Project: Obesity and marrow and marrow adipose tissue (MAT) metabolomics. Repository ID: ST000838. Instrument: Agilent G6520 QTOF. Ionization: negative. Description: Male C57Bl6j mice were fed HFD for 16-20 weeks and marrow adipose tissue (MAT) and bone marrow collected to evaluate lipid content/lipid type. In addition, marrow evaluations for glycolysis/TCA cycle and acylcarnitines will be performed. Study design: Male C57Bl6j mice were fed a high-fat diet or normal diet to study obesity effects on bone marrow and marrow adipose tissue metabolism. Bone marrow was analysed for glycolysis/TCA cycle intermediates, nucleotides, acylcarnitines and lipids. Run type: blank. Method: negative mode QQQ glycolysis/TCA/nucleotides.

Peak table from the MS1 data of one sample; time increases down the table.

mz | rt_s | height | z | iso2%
199.0 | 56 | 4.5e2 | - | -
472.2 | 56 | 3.1e2 | - | -
515.3 | 57 | 3.7e2 | - | -
529.3 | 59 | 3.9e2 | - | -
157.1 | 59 | 3.1e2 | - | -
326.0 | 59 | 2.7e2 | - | -
352.9 | 60 | 4.3e2 | - | -
503.3 | 60 | 4.0e2 | - | -
293.2 | 60 | 3.8e2 | - | -
274.0 | 61 | 5.5e2 | - | -
350.9 | 61 | 3.0e2 | - | -
488.3 | 62 | 4.1e2 | - | -
290.9 | 63 | 4.3e2 | - | -
251.0 | 63 | 2.7e2 | - | -
502.3 | 64 | 3.3e2 | - | -
403.0 | 64 | 3.1e2 | - | -
513.3 | 64 | 2.4e2 | - | -
331.1 | 65 | 3.8e2 | - | -
250.0 | 66 | 3.8e2 | - | -
311.2 | 67 | 5.2e2 | - | -
365.9 | 67 | 5.1e2 | - | -
294.9 | 67 | 2.7e2 | - | -
231.0 | 68 | 3.1e2 | - | -
348.9 | 68 | 3.0e2 | - | -
470.3 | 71 | 4.5e2 | - | -
155.9 | 71 | 3.9e2 | - | -
208.1 | 72 | 3.8e2 | - | -
269.2 | 72 | 3.8e2 | - | -
111.0 | 74 | 2.7e2 | - | -
112.1 | 78 | 3.2e2 | - | -
274.0 | 79 | 4.5e2 | - | -
285.1 | 79 | 3.9e2 | - | -
277.1 | 82 | 3.2e2 | - | -
199.0 | 83 | 4.9e2 | - | -
357.0 | 84 | 5.0e2 | - | -
259.9 | 84 | 4.1e2 | - | -
293.2 | 84 | 3.2e2 | - | -
431.0 | 86 | 4.7e2 | - | -
208.1 | 86 | 4.1e2 | - | -
163.1 | 86 | 3.8e2 | - | -
